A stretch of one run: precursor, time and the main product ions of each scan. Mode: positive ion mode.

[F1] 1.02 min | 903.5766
mz <- c(226.9499, 362.9233, 430.9148, 460.2232, 492.2465, 493.2542, 505.2220, 519.2380, 520.2441, 521.2477, 606.2793, 607.2861, 702.8622, 903.5636)
abundance <- c(49.9, 24.8, 16.4, 21.4, 19.8, 22.1, 19.8, 25.4, 81.0, 16.2, 45.9, 17.1, 17.0, 100.0)

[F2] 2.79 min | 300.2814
mz <- c(162.9738, 163.0716, 176.9554, 178.9467, 189.0128, 202.1376, 220.0998, 222.0127, 225.1405, 240.9859, 257.2450, 263.7335, 272.0960, 298.3056)
abundance <- c(85.1, 36.3, 37.5, 36.9, 36.3, 39.9, 48.8, 56.5, 36.9, 100.0, 56.0, 82.7, 34.5, 35.7)

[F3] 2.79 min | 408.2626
mz <- c(97.0100, 111.0789, 123.0812, 214.0661, 223.1143, 344.7726, 358.2285, 372.2333, 373.2390, 390.2453, 391.2497, 392.2521, 397.6504, 408.2591)
abundance <- c(18.9, 9.7, 10.3, 9.9, 11.9, 12.8, 10.7, 72.8, 11.1, 100.0, 41.0, 18.1, 10.5, 27.1)

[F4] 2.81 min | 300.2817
mz <- c(140.1438, 141.1467, 150.0892, 162.9715, 209.1566, 219.0923, 220.0998, 235.1669, 240.9855, 257.2465, 262.2520, 263.7326, 283.1653, 292.2531)
abundance <- c(100.0, 16.6, 38.9, 14.0, 27.7, 22.5, 24.4, 23.9, 48.1, 14.2, 14.7, 35.8, 17.1, 14.2)

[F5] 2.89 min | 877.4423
mz <- c(307.1121, 353.0982, 371.1071, 373.1080, 434.1545, 435.1647, 436.1486, 452.1672, 453.1720, 454.1665, 470.1782, 471.1803, 472.1758, 473.1715)
abundance <- c(11.2, 13.0, 24.7, 8.2, 27.1, 13.4, 18.0, 42.5, 11.6, 13.9, 100.0, 25.9, 64.3, 20.2)

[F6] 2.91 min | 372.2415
mz <- c(119.0819, 138.1000, 157.0984, 160.1163, 195.0971, 201.1425, 205.1309, 229.1267, 250.1121, 250.1719, 281.1924, 336.1714, 340.2079, 362.0802)
abundance <- c(73.0, 71.6, 62.2, 67.6, 64.9, 66.2, 63.5, 87.8, 83.8, 66.2, 63.5, 70.3, 100.0, 67.6)

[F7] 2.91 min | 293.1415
mz <- c(139.1105, 160.1315, 161.1481, 167.1056, 190.0813, 200.1192, 200.1530, 205.9756, 243.0955, 272.0760, 273.2168, 291.1120, 291.1544, 291.1965)
abundance <- c(49.5, 65.8, 55.8, 79.3, 48.6, 51.4, 50.5, 50.5, 62.2, 47.7, 54.9, 54.9, 100.0, 94.6)

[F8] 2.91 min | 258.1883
mz <- c(118.0664, 119.0703, 132.0805, 133.0635, 146.0914, 160.1113, 173.0637, 179.9597, 183.1419, 240.1724, 241.1802, 242.1878, 256.1702, 258.1844)
abundance <- c(15.1, 17.5, 14.6, 10.5, 13.4, 15.3, 10.9, 19.0, 13.8, 58.0, 22.8, 24.7, 11.7, 100.0)

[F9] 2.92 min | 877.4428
mz <- c(307.1065, 353.0970, 355.0959, 371.1082, 373.1034, 434.1547, 436.1539, 452.1641, 453.1656, 454.1617, 470.1759, 471.1817, 472.1745, 473.1749)
abundance <- c(6.7, 17.5, 7.8, 19.6, 8.3, 16.3, 11.1, 26.2, 12.0, 19.8, 100.0, 29.8, 42.3, 12.5)

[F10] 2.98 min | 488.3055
mz <- c(111.0242, 183.0190, 183.0809, 200.0487, 293.1420, 306.3313, 405.1585, 414.2672, 425.2361, 470.2857, 485.2239, 485.2903, 486.2390, 486.2852)
abundance <- c(38.9, 39.6, 44.3, 40.3, 73.2, 46.3, 55.7, 42.3, 63.1, 50.3, 44.3, 45.0, 100.0, 49.7)

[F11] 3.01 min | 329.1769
mz <- c(105.0688, 124.0371, 145.1031, 147.0854, 177.1145, 218.8804, 222.1671, 266.1310, 288.1272, 295.2813, 309.2056, 325.1087, 326.1519, 327.1509)
abundance <- c(49.5, 50.5, 54.5, 48.5, 59.6, 60.6, 54.5, 55.6, 48.5, 49.5, 56.6, 54.5, 62.6, 100.0)

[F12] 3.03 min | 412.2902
mz <- c(169.0529, 171.0722, 262.1429, 264.1711, 265.1387, 337.2420, 362.6571, 365.1948, 366.1914, 391.2523, 392.2466, 409.2605, 410.2469, 412.2867)
abundance <- c(32.6, 34.2, 31.5, 31.0, 33.7, 36.4, 35.9, 100.0, 40.2, 67.4, 47.8, 37.5, 37.0, 60.3)

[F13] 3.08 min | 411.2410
mz <- c(194.1261, 223.1292, 262.1548, 279.1542, 297.1676, 323.1717, 353.1964, 365.1942, 366.1955, 372.2338, 373.2355, 390.2456, 391.2416, 409.2156)
abundance <- c(27.0, 31.3, 45.5, 23.6, 17.4, 19.0, 18.1, 100.0, 26.1, 19.0, 19.7, 39.4, 40.3, 16.9)

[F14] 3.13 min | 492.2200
mz <- c(173.0759, 178.0453, 221.1269, 258.1145, 348.2442, 390.2476, 396.1874, 397.2181, 404.2278, 413.1759, 422.6755, 431.1733, 474.2357, 490.2690)
abundance <- c(50.7, 37.5, 33.8, 32.5, 33.1, 37.5, 40.0, 32.5, 32.5, 45.7, 36.9, 36.3, 47.5, 100.0)

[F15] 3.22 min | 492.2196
mz <- c(157.0201, 205.1594, 218.0569, 220.0586, 332.0857, 422.2055, 441.2112, 458.2246, 460.2206, 472.2387, 473.2408, 474.2476, 475.2359, 490.2553)
abundance <- c(36.7, 37.2, 38.1, 39.0, 42.2, 33.5, 39.0, 60.1, 73.9, 78.0, 36.3, 37.2, 40.8, 100.0)

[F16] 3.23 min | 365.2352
mz <- c(99.0473, 157.1235, 183.0866, 213.0249, 222.0245, 243.1236, 254.0910, 255.1517, 286.3122, 289.2124, 291.1755, 299.1942, 324.6672, 363.2429)
abundance <- c(70.3, 58.1, 86.5, 73.0, 73.0, 75.7, 70.3, 63.5, 63.5, 60.8, 59.5, 66.2, 60.8, 100.0)

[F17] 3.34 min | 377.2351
mz <- c(155.0744, 187.1103, 207.9227, 222.1194, 273.1837, 299.2010, 301.1737, 317.0698, 331.6690, 345.1791, 351.1582, 359.1588, 375.2203, 375.2473)
abundance <- c(52.9, 53.8, 54.8, 53.8, 70.2, 53.8, 61.6, 57.7, 59.6, 69.2, 54.8, 53.8, 100.0, 58.6)

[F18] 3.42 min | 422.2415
mz <- c(152.0499, 168.0493, 182.0589, 194.0646, 195.0743, 208.0778, 268.0989, 354.1868, 372.1964, 373.1990, 386.2111, 404.2234, 405.2279, 422.2370)
abundance <- c(26.0, 14.7, 31.5, 20.9, 16.3, 25.1, 29.4, 46.6, 71.9, 28.9, 21.4, 100.0, 41.6, 31.0)

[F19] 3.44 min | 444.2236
mz <- c(133.1011, 188.1491, 247.0966, 251.0902, 279.1291, 298.1348, 326.2758, 355.2092, 379.2432, 380.2449, 414.6649, 441.2099, 442.2120, 442.2429)
abundance <- c(13.4, 15.8, 14.9, 16.3, 19.8, 14.6, 13.9, 13.1, 100.0, 17.1, 17.1, 29.5, 16.8, 13.4)

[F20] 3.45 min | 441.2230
mz <- c(109.1013, 165.0575, 186.0854, 195.0660, 217.1112, 218.0558, 239.0954, 266.1178, 279.1239, 283.1251, 298.1334, 395.2018, 422.2099, 438.2462)
abundance <- c(41.8, 37.3, 38.8, 38.1, 41.8, 100.0, 53.0, 38.1, 90.3, 41.8, 41.0, 38.1, 79.8, 40.3)

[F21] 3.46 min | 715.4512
mz <- c(155.1071, 159.1112, 195.1403, 199.1344, 201.1465, 239.1798, 241.1773, 275.1984, 293.2104, 321.2426, 322.2436, 339.2545, 651.4444, 652.4382)
abundance <- c(29.9, 23.9, 18.6, 22.4, 56.5, 18.1, 53.1, 69.4, 26.1, 100.0, 22.2, 33.3, 44.5, 34.6)

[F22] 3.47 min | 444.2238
mz <- c(157.0960, 199.0648, 239.8636, 265.1196, 279.1229, 296.1469, 297.1458, 341.9032, 376.7347, 379.2429, 380.2419, 424.2108, 441.2107, 442.2153)
abundance <- c(9.4, 9.4, 10.5, 9.6, 14.0, 11.4, 10.8, 10.0, 10.3, 100.0, 19.9, 12.6, 26.0, 21.3)

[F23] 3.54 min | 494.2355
mz <- c(122.0612, 195.1143, 265.1710, 271.0599, 278.2063, 314.0898, 318.0244, 413.7096, 419.6616, 442.2147, 454.8601, 490.3515, 492.2122, 494.2303)
abundance <- c(1.4, 1.3, 1.3, 1.3, 3.3, 1.6, 1.3, 1.3, 1.5, 1.2, 1.3, 1.2, 12.1, 100.0)

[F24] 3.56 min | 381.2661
mz <- c(126.0534, 247.1580, 257.1044, 277.1457, 289.0862, 299.2081, 301.1729, 302.0689, 306.0915, 307.1684, 356.8805, 361.3084, 379.2450, 381.2610)
abundance <- c(1.0, 1.0, 1.1, 1.0, 1.0, 1.0, 1.0, 0.9, 1.0, 1.1, 1.0, 1.1, 25.4, 100.0)

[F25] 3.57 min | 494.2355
mz <- c(117.0602, 137.1172, 190.1556, 203.1463, 236.0750, 237.0356, 238.0454, 265.1382, 278.2072, 279.2088, 431.2997, 462.3098, 478.0139, 492.2108)
abundance <- c(26.7, 25.4, 21.6, 20.3, 20.8, 30.9, 25.0, 19.9, 36.4, 20.8, 24.2, 19.9, 21.2, 100.0)

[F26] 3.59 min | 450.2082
mz <- c(156.0626, 191.9439, 196.0585, 203.1123, 222.1463, 223.0996, 381.2632, 382.2615, 402.2199, 416.7713, 420.2377, 421.2406, 429.2151, 448.2998)
abundance <- c(31.2, 28.1, 27.6, 29.2, 28.6, 25.5, 100.0, 27.6, 42.2, 27.1, 34.9, 27.6, 27.1, 27.1)

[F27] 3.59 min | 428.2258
mz <- c(136.0705, 147.0427, 161.1311, 164.0714, 165.0538, 174.1463, 179.1400, 183.0214, 200.0442, 218.0584, 396.1937, 397.1973, 398.1899, 399.1934)
abundance <- c(8.9, 9.6, 8.6, 9.5, 10.1, 12.5, 7.3, 10.0, 7.0, 8.7, 100.0, 31.6, 45.8, 10.4)

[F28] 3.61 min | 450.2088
mz <- c(381.2566, 428.2201, 450.2027)
abundance <- c(1.2, 0.5, 100.0)

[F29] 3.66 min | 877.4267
mz <- c(450.2010, 451.2039, 452.1996, 453.2027, 454.2039)
abundance <- c(100.0, 18.8, 35.3, 6.0, 2.0)

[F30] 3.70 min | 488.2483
mz <- c(137.0567, 164.0694, 179.1443, 182.0341, 183.0198, 201.0264, 202.0422, 218.0540, 222.1603, 300.0592, 312.0994, 313.1007, 314.0981, 422.2040)
abundance <- c(14.2, 23.6, 23.2, 17.0, 31.1, 17.8, 16.1, 21.0, 19.1, 15.0, 100.0, 21.5, 30.3, 17.0)

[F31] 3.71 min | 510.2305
mz <- c(243.0425, 259.0799, 260.0895, 295.0587, 336.0562, 460.1853, 462.1904, 466.1640, 492.2127, 493.2101, 494.2048, 495.2052, 508.1778, 508.2338)
abundance <- c(22.3, 18.7, 50.1, 39.3, 63.8, 42.3, 29.2, 32.6, 100.0, 34.6, 62.3, 21.1, 19.6, 28.8)

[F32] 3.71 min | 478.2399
mz <- c(160.0381, 167.0037, 194.0815, 221.1501, 256.0135, 315.0978, 317.9665, 320.9012, 338.1664, 376.7148, 418.9387, 426.1762, 476.2521, 476.7313)
abundance <- c(65.4, 74.4, 66.7, 64.1, 61.5, 79.5, 66.7, 100.0, 60.3, 71.8, 64.1, 64.1, 62.8, 70.5)

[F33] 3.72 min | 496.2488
mz <- c(140.0315, 158.9648, 185.1197, 296.1957, 352.0869, 382.1736, 478.2337, 479.2357, 480.2241, 485.6584, 490.2043, 493.2125, 494.2206, 494.3766)
abundance <- c(10.6, 9.2, 10.4, 11.0, 9.4, 9.2, 77.3, 14.5, 28.0, 13.3, 10.6, 12.1, 100.0, 10.0)

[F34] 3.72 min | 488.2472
mz <- c(179.1417, 182.0361, 183.0200, 184.0226, 200.0467, 201.0320, 218.0557, 220.0536, 312.0967, 313.1022, 314.0966, 439.2099, 454.2308, 456.2085)
abundance <- c(18.9, 17.8, 31.8, 21.4, 20.1, 20.9, 43.6, 23.0, 100.0, 25.1, 27.3, 27.6, 17.3, 24.2)

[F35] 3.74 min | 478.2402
mz <- c(130.0761, 218.0597, 226.0614, 284.0752, 312.1006, 315.0966, 413.9684, 418.1133, 423.2037, 438.8474, 456.2135, 475.2267, 476.2032, 476.2610)
abundance <- c(41.5, 45.4, 43.9, 64.6, 100.0, 53.8, 42.3, 46.1, 56.2, 43.1, 83.8, 46.1, 70.8, 87.7)

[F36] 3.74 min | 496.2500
mz <- c(120.0835, 145.0767, 152.1147, 247.1325, 433.2490, 450.2181, 455.8026, 478.2318, 478.5670, 479.2328, 480.2278, 481.2352, 494.2259, 496.2427)
abundance <- c(3.0, 2.8, 2.7, 3.3, 3.3, 3.5, 3.0, 16.7, 3.0, 9.8, 14.4, 2.7, 19.3, 100.0)

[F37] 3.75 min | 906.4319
mz <- c(437.1897, 438.1920, 453.1642, 456.2147, 457.2228, 458.2221, 478.2353, 492.2130, 493.2112, 494.2188, 495.2315, 496.2407, 497.2468, 498.2436)
abundance <- c(77.5, 22.1, 15.3, 10.9, 9.9, 10.1, 11.5, 100.0, 18.3, 44.0, 18.2, 84.2, 15.5, 19.6)

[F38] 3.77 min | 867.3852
mz <- c(137.0570, 213.0836, 229.1728, 437.1872, 438.2012, 450.2061, 451.1981, 452.2000, 453.1676, 454.1699, 454.2722, 455.1662, 456.2506, 457.1665)
abundance <- c(2.0, 2.0, 2.2, 4.4, 2.2, 4.7, 3.2, 2.4, 100.0, 34.6, 2.0, 13.8, 2.9, 2.5)

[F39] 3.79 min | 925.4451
mz <- c(260.0872, 336.0638, 337.0654, 437.1928, 438.1938, 439.2032, 453.1654, 454.1642, 492.2094, 510.2226, 511.2267, 512.2204, 513.2230, 922.0070)
abundance <- c(11.2, 9.1, 6.1, 100.0, 32.7, 11.6, 11.5, 5.9, 15.0, 81.1, 21.8, 44.7, 6.5, 13.1)

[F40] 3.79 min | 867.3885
mz <- c(437.1898, 439.1955, 450.1958, 451.2062, 452.1991, 453.1661, 454.1706, 455.1682, 456.1760, 492.2207, 494.2376)
abundance <- c(8.1, 2.8, 7.0, 3.9, 2.5, 100.0, 26.0, 12.1, 2.9, 2.1, 2.1)

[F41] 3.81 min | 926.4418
mz <- c(295.0557, 336.0615, 437.1917, 438.1968, 453.1650, 478.2014, 492.2135, 493.2050, 508.1779, 510.2203, 511.2251, 512.2191, 513.2188, 921.9964)
abundance <- c(8.5, 18.5, 100.0, 21.0, 13.9, 11.1, 15.4, 8.5, 9.1, 75.6, 29.6, 33.4, 9.1, 13.8)

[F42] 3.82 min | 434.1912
mz <- c(119.0853, 120.0894, 133.0614, 135.0782, 166.0367, 175.0439, 281.1370, 295.1204, 300.1081, 303.1152, 367.1448, 415.2076, 416.2157, 434.1880)
abundance <- c(72.8, 14.6, 10.0, 29.8, 7.9, 9.3, 20.4, 8.6, 28.2, 9.8, 21.1, 100.0, 39.1, 16.0)

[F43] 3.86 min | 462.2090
mz <- c(135.0855, 199.1183, 204.0351, 220.1099, 223.1558, 225.9385, 365.1623, 367.1450, 408.1572, 415.2085, 426.2058, 434.1833, 442.2136, 460.1809)
abundance <- c(58.1, 61.6, 68.8, 87.5, 60.7, 45.6, 45.6, 46.4, 45.6, 100.0, 62.5, 72.4, 67.0, 44.7)

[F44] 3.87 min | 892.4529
mz <- c(161.1558, 298.8913, 340.3373, 374.1779, 437.1914, 438.1984, 478.2314, 479.2321, 480.1571, 480.2309, 481.2256, 481.2989, 581.3018, 750.1006)
abundance <- c(4.9, 5.4, 5.0, 5.6, 18.6, 5.3, 100.0, 40.3, 7.6, 34.2, 8.3, 6.1, 5.3, 5.0)

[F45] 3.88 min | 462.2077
mz <- c(116.0739, 119.0910, 137.0613, 185.0145, 196.0632, 211.1930, 222.0632, 235.2958, 248.1553, 292.6923, 317.0841, 427.2228, 428.2282, 455.1949)
abundance <- c(44.2, 55.8, 45.2, 44.2, 52.9, 46.1, 66.3, 50.0, 50.0, 51.0, 67.3, 100.0, 58.6, 51.0)

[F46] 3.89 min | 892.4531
mz <- c(141.0653, 299.9177, 351.2144, 363.1039, 450.2106, 478.2306, 479.2331, 480.1704, 480.2332, 547.7164, 608.2301, 697.9836, 755.8464, 816.1325)
abundance <- c(7.3, 7.9, 7.4, 7.6, 8.8, 100.0, 30.9, 9.1, 26.3, 8.8, 9.0, 7.6, 8.6, 7.3)

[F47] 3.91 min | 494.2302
mz <- c(136.0542, 164.0720, 173.0901, 180.0694, 220.9327, 314.0962, 387.1241, 388.0606, 394.8020, 411.6510, 429.2108, 478.2274, 492.2112, 494.2242)
abundance <- c(4.0, 6.3, 4.6, 4.0, 4.0, 4.4, 4.4, 4.2, 5.5, 4.0, 4.1, 5.8, 94.8, 100.0)

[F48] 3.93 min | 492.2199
mz <- c(166.0605, 191.1392, 294.9129, 312.1003, 314.0964, 315.0947, 440.2143, 455.2259, 456.2355, 457.2372, 458.2074, 461.1760, 478.2308, 490.2677)
abundance <- c(36.2, 32.8, 23.1, 47.9, 100.0, 40.7, 23.1, 23.4, 49.7, 28.6, 22.8, 22.8, 42.8, 37.6)

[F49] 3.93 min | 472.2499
mz <- c(136.0703, 147.0454, 183.0222, 218.0577, 221.1529, 223.1685, 328.0941, 416.1817, 422.2072, 424.2127, 438.1962, 440.2161, 441.2192, 442.2083)
abundance <- c(13.9, 11.8, 15.8, 26.3, 20.9, 14.3, 28.6, 12.0, 22.7, 22.4, 45.5, 100.0, 19.0, 30.6)

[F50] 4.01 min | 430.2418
mz <- c(155.0291, 164.0685, 165.0531, 182.0367, 183.0201, 200.0430, 201.0284, 218.0556, 396.1905, 397.1945, 398.2056, 399.2102, 400.2080, 401.2161)
abundance <- c(11.0, 10.0, 11.2, 13.1, 10.5, 17.4, 10.4, 14.7, 18.1, 8.5, 100.0, 32.5, 36.2, 9.0)

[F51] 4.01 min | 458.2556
mz <- c(136.0751, 155.0238, 164.0731, 182.0405, 218.0572, 312.1980, 354.2122, 418.2596, 424.2207, 425.2285, 426.2214, 427.2189, 455.2297, 456.2463)
abundance <- c(9.3, 10.5, 10.5, 8.8, 12.3, 6.7, 6.7, 10.9, 100.0, 16.7, 31.7, 8.7, 10.2, 18.7)

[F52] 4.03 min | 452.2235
mz <- c(137.0590, 200.0460, 205.9787, 218.0586, 236.1301, 370.2409, 418.2649, 422.2077, 424.2228, 425.2364, 426.2242, 427.2327, 443.2444, 450.2017)
abundance <- c(9.3, 14.4, 7.5, 17.5, 6.9, 8.9, 10.2, 8.2, 75.1, 8.3, 18.0, 8.5, 6.8, 100.0)

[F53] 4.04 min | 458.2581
mz <- c(148.0747, 183.0163, 200.0442, 202.0406, 207.1719, 218.0547, 220.0536, 424.2261, 425.2272, 426.2195, 426.2636, 427.2211, 455.2162, 456.2475)
abundance <- c(15.0, 13.8, 14.6, 14.6, 16.2, 24.6, 15.4, 100.0, 27.9, 35.3, 14.4, 39.4, 29.2, 45.4)

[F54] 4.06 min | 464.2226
mz <- c(131.0723, 139.0679, 159.0430, 165.1267, 169.9882, 269.1853, 278.2117, 296.2068, 321.1874, 376.6501, 404.9711, 418.2516, 420.2077, 462.1940)
abundance <- c(87.8, 73.7, 100.0, 73.7, 79.0, 77.2, 80.7, 72.0, 70.2, 91.3, 89.5, 70.2, 80.7, 100.0)

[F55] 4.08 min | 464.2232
mz <- c(96.0847, 130.0623, 134.0972, 145.1006, 159.0880, 191.0265, 250.0902, 266.1404, 270.1558, 328.8513, 393.1267, 394.0468, 409.8396, 462.1982)
abundance <- c(43.1, 45.3, 49.4, 62.1, 48.4, 46.3, 54.7, 44.2, 44.2, 47.4, 64.2, 47.4, 57.9, 100.0)

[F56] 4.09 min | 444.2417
mz <- c(96.0866, 109.1033, 155.0291, 164.0688, 200.0480, 201.0523, 204.0578, 218.0582, 247.1497, 410.2057, 411.2111, 412.2032, 413.2007, 442.2350)
abundance <- c(9.2, 9.2, 13.8, 22.3, 16.7, 15.4, 9.4, 21.1, 9.6, 100.0, 20.9, 37.9, 17.0, 24.6)

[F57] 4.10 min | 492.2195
mz <- c(99.0672, 120.0050, 164.0696, 249.2445, 286.0851, 287.0862, 288.0804, 289.0860, 362.0831, 378.0691, 418.4186, 434.9742, 489.7105, 490.2805)
abundance <- c(11.0, 13.3, 11.9, 14.8, 31.3, 24.2, 100.0, 32.5, 15.8, 12.5, 12.1, 11.0, 11.2, 14.4)

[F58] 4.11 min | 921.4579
mz <- c(452.2150, 453.2135, 454.2154, 464.2164, 465.2221, 466.2100, 478.2380, 479.2403, 480.2463, 482.2497, 492.2110, 493.2179, 494.2126, 789.9971)
abundance <- c(24.3, 11.8, 6.0, 30.3, 17.6, 8.7, 30.2, 7.6, 11.0, 8.1, 100.0, 30.8, 33.2, 6.4)

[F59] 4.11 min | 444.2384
mz <- c(109.0972, 165.0721, 175.1466, 183.0181, 185.0160, 200.0445, 218.0584, 392.1976, 410.2065, 411.2083, 412.2058, 413.2052, 442.2303, 444.2320)
abundance <- c(13.8, 13.4, 15.8, 15.0, 11.0, 23.1, 29.9, 12.5, 100.0, 51.9, 30.4, 22.0, 29.6, 12.4)

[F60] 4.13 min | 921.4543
mz <- c(452.2157, 454.2171, 464.2170, 465.2188, 466.2123, 467.2175, 476.2085, 478.2316, 479.2247, 480.2233, 492.2110, 493.2135, 494.2095, 494.8038)
abundance <- c(27.1, 15.7, 100.0, 19.8, 44.2, 13.6, 16.5, 30.8, 15.3, 23.4, 73.3, 29.9, 32.4, 11.4)

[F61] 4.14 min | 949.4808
mz <- c(454.2174, 464.2194, 476.2153, 478.2327, 479.2314, 480.2456, 482.2439, 492.2124, 493.2144, 494.2083, 496.2370, 506.2316, 510.2202, 511.2345)
abundance <- c(14.3, 13.5, 11.4, 66.1, 22.8, 43.8, 11.2, 100.0, 25.5, 39.5, 11.4, 13.2, 15.1, 11.4)

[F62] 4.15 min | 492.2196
mz <- c(211.7717, 286.0827, 287.0840, 288.0804, 289.0847, 290.0794, 302.1863, 340.7816, 376.0937, 378.0764, 380.0721, 476.0269, 490.2035, 490.2598)
abundance <- c(10.5, 46.1, 23.2, 100.0, 25.2, 10.3, 11.3, 10.1, 11.3, 13.6, 15.7, 10.5, 14.9, 18.5)

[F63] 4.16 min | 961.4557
mz <- c(294.1820, 356.2000, 492.2092, 492.8118, 493.2111, 494.2089, 495.2115, 496.2098, 496.2333, 498.2624, 508.1899, 510.2195, 512.2120, 542.2055)
abundance <- c(4.8, 4.7, 100.0, 4.8, 22.7, 51.3, 14.7, 6.6, 7.2, 4.6, 4.5, 6.2, 7.5, 4.8)

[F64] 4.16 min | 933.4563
mz <- c(192.9818, 269.8940, 462.2495, 464.2148, 465.2207, 466.2136, 467.2122, 478.2267, 479.2413, 480.2327, 492.2116, 493.2136, 494.2116, 496.2221)
abundance <- c(4.9, 4.8, 5.6, 100.0, 31.3, 41.8, 12.7, 18.7, 14.5, 8.1, 21.1, 9.6, 8.5, 5.1)

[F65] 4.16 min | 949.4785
mz <- c(464.2152, 466.2092, 476.2187, 477.2154, 478.2299, 479.2348, 480.2323, 481.2384, 482.2345, 492.2079, 493.2116, 494.2076, 510.2214, 511.2286)
abundance <- c(39.0, 10.8, 39.5, 12.6, 100.0, 21.9, 58.1, 23.4, 9.2, 52.2, 20.3, 21.6, 39.7, 9.8)

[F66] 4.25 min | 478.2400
mz <- c(211.9861, 336.0877, 336.7886, 372.1555, 381.3926, 394.0310, 398.8181, 425.3187, 442.2558, 446.1696, 450.0246, 459.2573, 475.1576, 476.2170)
abundance <- c(6.5, 6.0, 5.2, 7.6, 5.5, 5.5, 6.5, 5.4, 6.3, 5.1, 6.0, 7.0, 5.5, 100.0)

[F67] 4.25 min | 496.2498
mz <- c(194.0368, 194.0617, 227.0468, 297.1390, 343.2258, 350.0887, 412.9481, 424.2316, 437.9926, 456.2527, 478.2308, 480.2246, 481.4620, 494.2166)
abundance <- c(27.8, 29.9, 26.1, 23.5, 24.8, 26.9, 25.2, 25.6, 25.6, 23.1, 79.5, 24.3, 23.1, 100.0)

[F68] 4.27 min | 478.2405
mz <- c(231.8399, 272.9432, 279.0935, 290.1774, 408.6513, 428.5175, 453.2428, 458.2779, 460.2075, 464.2727, 465.1849, 476.2114)
abundance <- c(12.4, 10.9, 11.3, 11.6, 14.8, 12.0, 12.6, 11.1, 13.9, 14.3, 12.6, 100.0)

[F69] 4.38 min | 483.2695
mz <- c(109.1053, 147.0031, 203.0325, 213.0305, 244.0677, 279.1170, 375.2178, 384.1999, 440.2224, 449.8427, 479.2300, 480.2306, 480.2921, 481.2318)
abundance <- c(4.8, 3.9, 4.2, 4.4, 4.9, 4.6, 5.7, 4.0, 11.0, 4.4, 5.5, 100.0, 6.8, 67.5)

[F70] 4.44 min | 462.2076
mz <- c(184.0338, 185.0214, 190.0924, 202.0431, 222.0571, 231.1286, 327.2724, 341.8370, 413.3000, 427.2244, 441.2389, 459.2506, 460.1837, 460.2460)
abundance <- c(76.7, 44.7, 60.2, 100.0, 49.5, 45.6, 44.7, 53.4, 45.6, 91.2, 89.3, 64.1, 47.6, 66.0)

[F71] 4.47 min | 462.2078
mz <- c(108.9184, 205.0684, 223.0727, 261.0769, 355.1155, 400.0115, 422.9700, 423.1338, 427.2203, 428.2225, 435.9748, 441.2444, 459.2421, 460.2449)
abundance <- c(37.2, 32.4, 37.2, 33.8, 34.5, 32.4, 36.5, 43.9, 83.1, 55.4, 33.8, 59.5, 45.3, 100.0)

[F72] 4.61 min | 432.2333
mz <- c(133.0824, 180.0262, 181.0397, 259.0894, 266.1756, 292.1946, 309.2116, 326.2140, 349.1092, 383.0416, 386.8921, 415.2558, 417.8556, 430.2178)
abundance <- c(78.3, 70.3, 66.2, 82.4, 70.3, 74.3, 67.6, 68.9, 78.3, 100.0, 75.7, 75.7, 68.9, 82.4)

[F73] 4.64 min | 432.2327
mz <- c(127.1441, 166.0590, 181.0309, 222.1523, 224.1995, 275.1283, 288.7897, 337.1068, 345.1943, 362.4483, 366.8952, 367.8412, 404.2255, 432.2273)
abundance <- c(2.7, 2.3, 2.6, 2.4, 3.6, 2.3, 2.8, 2.6, 2.4, 2.5, 2.4, 2.9, 2.8, 100.0)

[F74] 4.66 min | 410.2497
mz <- c(105.0690, 123.1169, 133.0923, 168.0566, 169.0390, 170.0487, 186.0671, 188.0699, 270.9160, 371.1569, 392.2330, 393.2410, 394.2317, 410.2455)
abundance <- c(13.3, 18.1, 11.5, 31.9, 35.1, 24.1, 15.1, 12.1, 10.8, 12.4, 100.0, 18.6, 44.5, 32.8)

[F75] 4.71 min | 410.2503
mz <- c(66.9998, 133.0644, 133.0896, 168.0575, 169.0398, 170.0482, 171.0378, 186.0677, 254.8720, 392.2323, 393.2361, 394.2321, 395.2348, 396.8808)
abundance <- c(12.5, 12.3, 13.2, 26.3, 86.4, 19.5, 17.3, 25.4, 12.9, 100.0, 13.4, 31.6, 20.2, 11.6)

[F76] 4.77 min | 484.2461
mz <- c(156.0276, 179.9945, 360.1589, 370.2265, 424.2200, 442.1689, 456.2504, 457.2563, 458.2485, 475.7230, 476.7203, 480.2346, 481.2337, 482.2357)
abundance <- c(7.0, 7.7, 8.7, 7.1, 21.5, 8.2, 11.7, 8.8, 8.1, 9.0, 11.8, 7.4, 100.0, 42.9)

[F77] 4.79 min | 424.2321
mz <- c(95.0509, 128.0254, 137.0566, 147.0400, 164.0670, 165.0540, 182.0782, 183.0205, 189.1600, 200.0448, 201.0304, 218.0581, 220.0528, 378.2159)
abundance <- c(18.2, 21.2, 17.2, 26.6, 51.5, 20.4, 20.7, 46.6, 29.3, 34.5, 30.5, 100.0, 20.0, 20.0)

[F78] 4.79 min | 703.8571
mz <- c(388.2438, 424.2233, 425.2290, 432.1961, 438.1714, 440.1696, 456.2527, 475.2239, 475.7247, 476.2234, 476.7234, 477.2217, 494.1956, 496.1899)
abundance <- c(9.6, 31.2, 12.0, 19.2, 19.1, 10.0, 18.8, 100.0, 52.8, 99.5, 45.1, 24.9, 17.4, 9.5)

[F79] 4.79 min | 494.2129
mz <- c(75.9854, 137.0567, 207.1717, 220.1691, 264.2026, 399.1842, 444.2382, 462.2672, 478.1273, 479.2508, 491.2109, 491.2550, 492.2127, 494.2061)
abundance <- c(7.2, 6.1, 5.8, 6.0, 5.8, 7.1, 6.8, 7.1, 6.8, 11.0, 6.0, 6.0, 14.3, 100.0)

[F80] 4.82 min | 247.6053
mz <- c(164.9912, 171.0330, 177.0191, 181.0591, 184.9895, 194.0980, 202.9942, 210.0983, 211.0745, 214.0997, 215.1013, 225.1198, 233.0955, 239.0957)
abundance <- c(57.1, 64.3, 63.3, 59.2, 75.5, 55.1, 68.4, 63.3, 68.4, 100.0, 60.2, 67.3, 63.3, 53.1)

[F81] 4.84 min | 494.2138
mz <- c(162.0105, 164.9596, 227.0854, 268.0083, 385.9229, 428.1052, 446.0864, 456.1418, 478.1046, 492.0929)
abundance <- c(95.5, 97.8, 100.0, 84.4, 80.0, 86.7, 97.8, 77.8, 97.8, 88.9)

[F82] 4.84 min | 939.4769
mz <- c(478.1129, 479.1153, 480.1110, 481.1123, 482.1137)
abundance <- c(75.3, 42.5, 100.0, 40.8, 5.8)

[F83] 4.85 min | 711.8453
mz <- c(420.1662, 424.1123, 425.1156, 426.1106, 455.1234, 456.1357, 458.1241, 483.0865, 483.5903, 484.0854, 484.5883, 485.0898, 510.0383, 520.0381)
abundance <- c(22.2, 47.9, 44.4, 51.1, 35.6, 39.9, 21.2, 100.0, 54.0, 64.2, 49.1, 23.4, 45.4, 26.3)

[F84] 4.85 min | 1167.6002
mz <- c(424.1163, 456.1340, 483.0865, 483.5909, 484.0875, 484.5878, 510.0402, 512.0375, 710.6549, 711.1501, 711.6520, 712.1519, 712.6494, 713.1517)
abundance <- c(99.1, 82.6, 100.0, 62.9, 82.0, 55.9, 87.5, 31.0, 71.6, 90.2, 84.9, 55.8, 55.0, 41.0)

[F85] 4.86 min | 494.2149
mz <- c(343.2594, 427.8126, 437.1936, 472.5076, 477.9971, 478.9926)
abundance <- c(71.7, 73.3, 65.0, 100.0, 48.3, 51.7)

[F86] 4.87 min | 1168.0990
mz <- c(424.0078, 456.0183, 482.9656, 483.4674, 483.9647, 484.4669, 484.9664, 509.9103, 710.4730, 710.9758, 711.4765, 711.9723, 712.4733, 712.9709)
abundance <- c(54.6, 80.1, 78.8, 68.1, 89.7, 39.1, 35.1, 79.5, 58.3, 62.5, 61.6, 100.0, 56.9, 33.9)

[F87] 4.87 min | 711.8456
mz <- c(424.0099, 425.0133, 426.0071, 456.0153, 473.9502, 477.9048, 481.9724, 482.4633, 482.9645, 483.4672, 483.9658, 484.4657, 484.9668, 509.9081)
abundance <- c(65.0, 27.8, 21.1, 58.4, 18.4, 16.7, 21.9, 18.4, 100.0, 48.1, 88.9, 48.0, 41.1, 20.8)

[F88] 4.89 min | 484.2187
mz <- c(182.9704, 217.9488, 420.0619, 424.0096, 425.0153, 456.0191, 457.0231, 458.0117, 458.0385, 459.0261, 466.9684, 479.9868, 480.9911, 481.9929)
abundance <- c(2.7, 4.0, 3.7, 10.9, 5.1, 13.6, 3.1, 3.5, 2.7, 2.6, 2.5, 4.2, 100.0, 56.5)

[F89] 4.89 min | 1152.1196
mz <- c(424.0079, 456.0204, 466.9992, 467.5059, 468.0030, 474.9867, 475.4836, 475.9845, 493.9482, 695.4999, 702.4938, 702.9962, 703.4881, 924.0070)
abundance <- c(5.8, 11.1, 16.4, 11.4, 9.1, 100.0, 33.8, 25.5, 6.7, 7.7, 28.5, 13.6, 11.0, 6.0)

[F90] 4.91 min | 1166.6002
mz <- c(424.0082, 456.0181, 458.0192, 482.9644, 483.4687, 483.9648, 509.9102, 704.9915, 710.4706, 710.9748, 711.4716, 711.9724, 712.4695, 712.9775)
abundance <- c(73.6, 79.2, 41.0, 94.9, 58.4, 64.0, 100.0, 37.0, 54.0, 45.4, 78.5, 64.7, 63.0, 37.4)

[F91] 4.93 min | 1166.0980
mz <- c(424.0079, 456.0191, 475.9788, 476.4814, 476.9794, 482.9643, 483.4647, 483.9632, 484.4677, 509.9096, 710.4709, 710.9739, 711.4715, 711.9713)
abundance <- c(54.7, 81.0, 52.8, 47.8, 34.6, 100.0, 36.5, 54.4, 45.8, 48.6, 57.9, 45.7, 83.5, 37.2)

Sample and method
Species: Cyanobacteria
Mass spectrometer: maXis
Preparation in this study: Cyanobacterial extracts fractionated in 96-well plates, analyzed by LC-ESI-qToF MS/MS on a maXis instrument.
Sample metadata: method: LC-ESI-qToF MS/MS, maXis
Study: Cyanobacteria
Repository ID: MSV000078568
